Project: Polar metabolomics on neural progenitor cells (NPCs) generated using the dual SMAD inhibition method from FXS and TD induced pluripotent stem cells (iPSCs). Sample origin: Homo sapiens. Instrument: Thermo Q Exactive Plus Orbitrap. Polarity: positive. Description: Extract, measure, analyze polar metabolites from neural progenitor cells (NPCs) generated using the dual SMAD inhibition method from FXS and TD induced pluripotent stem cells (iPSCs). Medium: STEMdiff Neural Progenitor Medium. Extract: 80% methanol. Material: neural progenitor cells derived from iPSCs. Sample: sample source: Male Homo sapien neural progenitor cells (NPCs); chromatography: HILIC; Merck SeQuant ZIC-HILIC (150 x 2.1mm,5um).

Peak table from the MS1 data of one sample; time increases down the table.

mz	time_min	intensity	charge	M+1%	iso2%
183.160	7.23	7.8e4	-	-	-
168.069	7.23	6.4e4	-	-	-
238.180	7.23	6.4e4	-	-	-
158.118	7.23	5.8e4	-	-	-
123.092	7.23	5.1e4	-	-	-
181.122	7.23	4.7e4	-	-	-
188.035	7.26	2.3e5	-	-	-
141.051	7.26	1.7e5	-	-	-
428.275	7.26	7.9e4	-	-	-
143.154	7.26	5.9e4	-	-	-
436.342	7.26	3.6e4	-	-	-
116.127	7.26	3.6e4	-	-	-
402.094	7.28	1.4e5	-	-	-
204.098	7.28	1.0e5	-	-	-
340.099	7.28	8.4e4	-	-	-
167.093	7.28	6.6e4	-	-	-
128.143	7.28	5.7e4	-	-	-
105.070	7.28	4.8e4	-	-	-
175.108	7.28	4.5e4	-	-	-
389.214	7.28	4.1e4	-	-	-
173.128	7.28	3.9e4	-	-	-
101.017	7.30	5.8e5	-	-	-
202.071	7.30	4.2e5	-	-	-
104.107	7.30	3.5e5	-	-	-
339.264	7.30	2.3e5	-	-	-
226.122	7.30	5.6e4	-	-	-
223.154	7.30	5.0e4	-	-	-
150.066	7.30	4.8e4	-	-	-
112.095	7.30	4.7e4	-	-	-
338.341	7.30	4.7e4	-	-	-
211.096	7.30	4.6e4	-	-	-
347.017	7.33	1.2e5	-	-	-
516.426	7.33	8.0e4	-	-	-
327.206	7.33	6.3e4	-	-	-
159.100	7.33	5.0e4	-	-	-
163.053	7.33	4.4e4	-	-	-
148.019	7.33	4.4e4	-	-	-
291.021	7.35	4.7e5	-	-	-
380.112	7.35	3.1e5	1	16	-
203.102	7.35	2.8e5	-	-	-
279.118	7.35	2.4e5	-	-	-
284.197	7.35	2.1e5	1	18	-
406.132	7.35	1.7e5	-	-	-
425.169	7.35	1.6e5	-	-	-
325.035	7.35	1.5e5	-	-	-
285.013	7.35	9.9e4	-	-	-
277.089	7.35	9.1e4	-	-	-
348.980	7.35	7.4e4	-	-	-
362.211	7.35	7.1e4	-	-	-
256.979	7.35	7.1e4	-	-	-
246.181	7.35	6.9e4	-	-	-
373.013	7.35	6.8e4	-	-	-
213.016	7.35	6.5e4	-	-	-
313.175	7.35	5.8e4	-	-	-
98.985	7.38	3.6e5	-	-	-
117.066	7.38	2.7e5	-	-	-
97.040	7.38	2.0e5	-	-	-
235.092	7.38	1.7e5	-	-	-
429.208	7.38	1.3e5	-	-	-
140.011	7.38	1.2e5	-	-	-
212.104	7.38	1.1e5	-	-	-
253.103	7.38	1.1e5	-	-	-
224.112	7.38	7.8e4	-	-	-
306.995	7.38	7.8e4	-	-	-
267.173	7.38	7.6e4	-	-	-
279.093	7.38	6.5e4	-	-	-
189.087	7.38	6.1e4	-	-	-
472.240	7.38	4.8e4	-	-	-
143.045	7.40	4.8e5	-	-	-
173.021	7.40	2.8e5	-	-	-
292.115	7.40	2.7e5	-	-	-
418.208	7.40	1.5e5	-	-	-
214.099	7.40	1.4e5	-	-	-
241.032	7.40	1.4e5	-	-	-
300.165	7.40	1.1e5	-	-	-
387.019	7.40	1.0e5	-	-	-
284.163	7.40	8.7e4	-	-	-
227.102	7.40	8.4e4	-	-	-
155.081	7.40	8.0e4	-	-	-
245.113	7.40	7.0e4	-	-	-
155.118	7.40	6.9e4	-	-	-
259.092	7.40	6.3e4	-	-	-
101.035	7.40	5.3e4	-	-	-
170.129	7.40	4.6e4	-	-	-
228.196	7.40	4.0e4	-	-	-
309.042	7.42	5.1e5	-	-	-
80.948	7.42	4.6e5	-	-	-
254.069	7.42	2.6e5	-	-	-
168.077	7.42	2.5e5	-	-	-
225.072	7.42	2.2e5	-	-	-
410.095	7.42	1.8e5	-	-	-
331.121	7.42	1.8e5	-	-	-
384.150	7.42	1.3e5	-	-	-
308.045	7.42	1.3e5	-	-	-
147.076	7.42	1.2e5	-	-	-
374.155	7.42	1.0e5	-	-	-
222.097	7.42	9.8e4	-	-	-
228.144	7.42	7.8e4	-	-	-
289.049	7.42	6.5e4	-	-	-
146.027	7.42	5.9e4	-	-	-
126.895	7.42	5.9e4	-	-	-
151.087	7.42	5.2e4	-	-	-
366.139	7.42	5.0e4	-	-	-
373.151	7.45	1.6e5	-	-	-
182.033	7.45	1.3e5	-	-	-
330.129	7.45	1.2e5	-	-	-
258.045	7.45	1.1e5	-	-	-
138.055	7.45	9.5e4	-	-	-
220.064	7.45	9.0e4	-	-	-
186.076	7.45	8.1e4	-	-	-
351.031	7.45	7.7e4	-	-	-
333.020	7.45	5.5e4	-	-	-
365.037	7.45	5.2e4	-	-	-
400.244	7.45	4.2e4	-	-	-
303.090	7.47	5.0e5	-	-	-
262.128	7.47	4.1e5	-	-	-
267.137	7.47	3.5e5	-	-	-
83.050	7.47	3.5e5	-	-	-
251.039	7.47	3.4e5	-	-	-
286.063	7.47	3.4e5	-	-	-
382.063	7.47	2.8e5	-	-	-
391.960	7.47	1.6e5	-	-	-
233.028	7.47	1.5e5	-	-	-
226.109	7.47	1.4e5	-	-	-
99.044	7.47	1.4e5	-	-	-
209.083	7.47	1.3e5	-	-	-
408.060	7.47	1.3e5	-	-	-
447.172	7.47	1.1e5	-	-	-
329.016	7.47	1.0e5	-	-	-
213.094	7.47	9.8e4	-	-	-
182.048	7.47	9.2e4	-	-	-
250.042	7.47	8.8e4	-	-	-
311.090	7.47	8.7e4	-	-	-
164.930	7.47	8.7e4	-	-	-
407.063	7.47	7.9e4	-	-	-
173.062	7.47	7.8e4	-	-	-
124.897	7.47	6.7e4	-	-	-
312.987	7.47	5.9e4	-	-	-
381.067	7.47	5.5e4	-	-	-
206.103	7.47	3.8e4	-	-	-
165.076	7.50	5.8e5	-	-	-
147.065	7.50	4.0e5	-	-	-
111.044	7.50	3.7e5	-	-	-
82.945	7.50	1.7e5	-	-	-
208.100	7.50	1.2e5	-	-	-
264.107	7.50	1.2e5	-	-	-
212.106	7.50	1.1e5	-	-	-
200.113	7.50	1.1e5	-	-	-
269.049	7.50	1.1e5	-	-	-
330.083	7.50	9.0e4	-	-	-
188.092	7.50	8.5e4	-	-	-
251.070	7.50	6.2e4	-	-	-
260.124	7.50	6.1e4	-	-	-
188.018	7.50	6.0e4	-	-	-
236.150	7.52	3.7e5	-	-	-
230.186	7.52	1.7e5	-	-	-
192.086	7.52	1.0e5	-	-	-
81.034	7.52	9.9e4	-	-	-
350.101	7.52	6.6e4	-	-	-
314.983	7.52	6.4e4	-	-	-
236.651	7.52	5.2e4	-	-	-
203.006	7.52	5.0e4	-	-	-
174.087	7.54	3.1e5	-	-	-
144.029	7.54	6.4e4	-	-	-
292.785	7.54	5.0e4	-	-	-
170.081	7.54	4.4e4	-	-	-
196.865	7.54	4.0e4	-	-	-
241.129	7.57	4.4e5	-	-	-
194.010	7.57	1.4e5	-	-	-
156.065	7.57	7.1e4	-	-	-
163.071	7.57	6.9e4	-	-	-
313.983	7.59	2.6e5	-	-	-
401.158	7.59	2.0e5	-	-	-
275.135	7.59	1.4e5	-	-	-
230.113	7.59	8.7e4	-	-	-
337.160	7.59	6.3e4	-	-	-
347.953	7.59	5.1e4	-	-	-
164.115	7.59	4.6e4	-	-	-
223.074	7.61	4.9e5	-	-	-
442.059	7.61	2.4e5	-	-	-
198.010	7.61	1.9e5	-	-	-
275.095	7.61	1.9e5	-	-	-
178.063	7.61	1.3e5	-	-	-
187.060	7.61	1.3e5	-	-	-
289.041	7.61	1.1e5	-	-	-
212.087	7.61	9.3e4	-	-	-
474.103	7.61	9.0e4	-	-	-
200.007	7.61	6.6e4	-	-	-
248.113	7.61	4.7e4	-	-	-
499.056	7.64	6.1e5	-	-	-
285.047	7.64	5.2e5	-	-	-
177.043	7.64	5.1e5	-	-	-
497.059	7.64	4.7e5	-	-	-
342.044	7.64	4.6e5	-	-	-
142.050	7.64	4.4e5	-	-	-
501.053	7.64	4.4e5	-	-	-
448.050	7.64	4.3e5	-	-	-
393.050	7.64	3.6e5	-	-	-
234.097	7.64	3.3e5	-	-	-
287.044	7.64	3.2e5	-	-	-
395.047	7.64	2.2e5	-	-	-
503.051	7.64	2.0e5	-	-	-
181.037	7.64	2.0e5	-	-	-
450.047	7.64	1.9e5	-	-	-
707.075	7.64	1.7e5	-	-	-
495.062	7.64	1.6e5	-	-	-
389.056	7.64	1.5e5	-	-	-
658.065	7.64	1.1e5	-	-	-
360.140	7.64	1.1e5	-	-	-
660.063	7.64	1.0e5	-	-	-
605.062	7.64	9.3e4	-	-	-
179.068	7.64	9.1e4	-	-	-
554.056	7.64	8.6e4	-	-	-
79.229	7.64	8.0e4	-	-	-
505.048	7.64	7.7e4	-	-	-
662.060	7.64	6.5e4	-	-	-
79.007	7.64	6.1e4	-	-	-
123.044	7.64	6.0e4	-	-	-
609.056	7.64	5.9e4	-	-	-
201.160	7.64	5.8e4	-	-	-
79.451	7.64	5.3e4	-	-	-
246.097	7.64	4.7e4	-	-	-
179.040	7.66	4.7e5	-	-	-
391.053	7.66	3.8e5	-	-	-
283.050	7.66	3.6e5	-	-	-
158.081	7.66	1.3e5	-	-	-
346.124	7.66	1.3e5	-	-	-
169.049	7.66	1.3e5	-	-	-
141.139	7.66	1.2e5	-	-	-
721.054	7.66	1.2e5	-	-	-
216.086	7.66	1.1e5	-	-	-
344.041	7.66	1.1e5	-	-	-
607.059	7.66	9.6e4	-	-	-
552.059	7.66	9.1e4	-	-	-
158.981	7.66	7.1e4	-	-	-
592.300	7.66	5.8e4	-	-	-
256.081	7.66	5.3e4	-	-	-
198.862	7.66	5.1e4	-	-	-
85.029	7.69	2.8e5	-	-	-
156.984	7.69	1.9e5	-	-	-
127.039	7.69	1.4e5	-	-	-
258.118	7.69	1.3e5	-	-	-
152.983	7.69	7.9e4	-	-	-
154.980	7.69	6.8e4	-	-	-
217.894	7.69	6.8e4	-	-	-
663.453	7.69	6.2e4	-	-	-
232.169	7.69	6.1e4	-	-	-
215.897	7.69	5.8e4	-	-	-
192.050	7.71	5.9e5	-	-	-
180.086	7.71	5.7e5	-	-	-
144.065	7.71	5.7e5	-	-	-
380.048	7.71	4.8e5	-	-	-
386.146	7.71	4.5e5	-	-	-
174.040	7.71	4.4e5	-	-	-
97.029	7.71	4.0e5	-	-	-
250.086	7.71	2.7e5	-	-	-
190.035	7.71	2.1e5	-	-	-
223.081	7.71	1.9e5	-	-	-
145.050	7.71	1.5e5	-	-	-
208.045	7.71	1.5e5	-	-	-
196.007	7.71	1.4e5	-	-	-
295.096	7.71	1.3e5	-	-	-
199.108	7.71	1.2e5	-	-	-
100.040	7.71	1.2e5	-	-	-
366.132	7.71	1.1e5	-	-	-
96.922	7.71	1.1e5	-	-	-
109.029	7.71	9.9e4	-	-	-
200.962	7.71	9.3e4	-	-	-
309.094	7.71	7.7e4	-	-	-
264.053	7.71	7.0e4	-	-	-
101.035	7.71	5.8e4	-	-	-
257.149	7.71	5.8e4	-	-	-
247.129	7.71	4.8e4	-	-	-
162.076	7.73	5.7e5	-	-	-
222.035	7.73	3.8e5	-	-	-
191.103	7.73	3.5e5	-	-	-
148.060	7.73	3.3e5	-	-	-
330.102	7.73	3.1e5	-	-	-
414.177	7.73	2.9e5	-	-	-
120.061	7.73	2.3e5	-	-	-
349.117	7.73	2.0e5	-	-	-
323.000	7.73	2.0e5	-	-	-
244.079	7.73	1.5e5	-	-	-
231.097	7.73	1.4e5	-	-	-
364.063	7.73	1.3e5	-	-	-
384.089	7.73	1.2e5	-	-	-
142.086	7.73	8.9e4	-	-	-
592.801	7.73	8.7e4	-	-	-
148.043	7.73	8.2e4	-	-	-
142.948	7.73	8.1e4	-	-	-
154.086	7.73	7.2e4	-	-	-
330.139	7.73	6.9e4	-	-	-
190.082	7.73	6.1e4	-	-	-
269.211	7.73	5.9e4	-	-	-
169.086	7.73	4.9e4	-	-	-
332.095	7.76	5.3e5	-	-	-
148.097	7.76	3.1e5	-	-	-
120.061	7.76	2.8e5	-	-	-
306.030	7.76	2.5e5	-	-	-
284.196	7.76	2.4e5	-	-	-
260.171	7.76	2.1e5	-	-	-
286.139	7.76	1.6e5	-	-	-
328.113	7.76	1.3e5	-	-	-
402.094	7.76	1.2e5	-	-	-
494.079	7.76	1.1e5	-	-	-
182.165	7.76	1.0e5	-	-	-
105.070	7.76	5.8e4	-	-	-
250.051	7.78	4.6e5	-	-	-
390.105	7.78	3.0e5	-	-	-
401.214	7.78	2.6e5	-	-	-
407.075	7.78	2.4e5	-	-	-
304.100	7.78	2.4e5	-	-	-
261.087	7.78	1.9e5	-	-	-
161.092	7.78	1.6e5	-	-	-
339.264	7.78	1.5e5	-	-	-
112.112	7.78	1.3e5	-	-	-
283.075	7.78	1.3e5	-	-	-
157.134	7.78	1.3e5	-	-	-
308.114	7.78	1.1e5	-	-	-
159.149	7.78	7.7e4	-	-	-
89.108	7.80	5.3e5	-	-	-
232.042	7.80	4.2e5	-	-	-
214.067	7.80	3.1e5	-	-	-
375.198	7.80	2.6e5	-	-	-
330.096	7.80	2.4e5	-	-	-
193.095	7.80	2.1e5	-	-	-
441.156	7.80	1.9e5	-	-	-
213.090	7.80	1.5e5	-	-	-
384.007	7.80	1.1e5	-	-	-
261.120	7.80	1.0e5	-	-	-
314.138	7.83	5.5e5	-	-	-
198.043	7.83	4.0e5	-	-	-
146.081	7.83	3.6e5	-	-	-
380.151	7.83	2.8e5	-	-	-
98.060	7.83	2.5e5	-	-	-
121.063	7.83	2.4e5	-	-	-
402.133	7.83	2.0e5	-	-	-
241.029	7.83	1.9e5	-	-	-
281.030	7.83	1.8e5	-	-	-
351.068	7.83	1.4e5	-	-	-
317.182	7.83	1.1e5	-	-	-
305.069	7.83	9.0e4	-	-	-
333.569	7.83	8.6e4	-	-	-
233.063	7.85	4.0e5	-	-	-
688.113	7.85	2.9e5	-	-	-
180.062	7.85	1.5e5	-	-	-
280.162	7.85	1.1e5	-	-	-
335.094	7.87	5.9e5	-	-	-
326.149	7.87	4.0e5	-	-	-
87.079	7.87	3.9e5	-	-	-
220.118	7.87	2.1e5	-	-	-
330.072	7.87	2.0e5	-	-	-
132.819	7.90	5.0e5	-	-	-
72.056	7.90	3.7e5	-	-	-
163.133	7.90	2.4e5	-	-	-
193.133	7.90	1.5e5	-	-	-
258.124	7.92	3.9e5	-	-	-
136.048	7.92	3.1e5	-	-	-
115.050	7.92	3.1e5	-	-	-
259.107	7.92	2.0e5	-	-	-
170.096	7.92	1.7e5	-	-	-
284.106	7.95	5.6e5	-	-	-
296.065	7.95	5.4e5	-	-	-
343.164	7.95	5.2e5	-	-	-
131.343	7.95	3.9e5	-	-	-
389.179	7.95	2.8e5	-	-	-
156.080	7.95	1.7e5	-	-	-
120.081	7.95	1.7e5	-	-	-
87.056	7.95	1.6e5	-	-	-
361.087	7.95	1.5e5	-	-	-
240.142	7.95	1.4e5	-	-	-
430.229	7.95	1.1e5	-	-	-
284.079	7.97	5.5e5	-	-	-
107.061	7.97	4.3e5	-	-	-
194.077	7.97	3.9e5	-	-	-
124.059	7.97	3.2e5	-	-	-
365.105	7.97	2.9e5	-	-	-
242.098	7.97	2.6e5	-	-	-
141.138	7.97	2.3e5	-	-	-
132.446	7.97	2.3e5	-	-	-
306.061	7.97	2.1e5	-	-	-
178.059	7.97	2.1e5	-	-	-
76.040	7.97	1.9e5	-	-	-
317.193	7.97	1.6e5	-	-	-
283.109	7.97	1.4e5	-	-	-
385.003	7.99	4.5e5	-	-	-
125.038	7.99	1.7e5	-	-	-
85.076	7.99	1.6e5	-	-	-
97.992	7.99	1.2e5	-	-	-
131.082	8.02	4.8e5	-	-	-
217.129	8.02	4.6e5	-	-	-
340.153	8.02	4.4e5	-	-	-
446.159	8.02	3.0e5	-	-	-
381.135	8.02	1.9e5	-	-	-
407.075	8.02	1.9e5	-	-	-
128.356	8.02	1.8e5	-	-	-
194.084	8.02	1.7e5	-	-	-
101.071	8.04	6.0e5	-	-	-
370.052	8.04	4.5e5	-	-	-
92.060	8.04	2.9e5	-	-	-
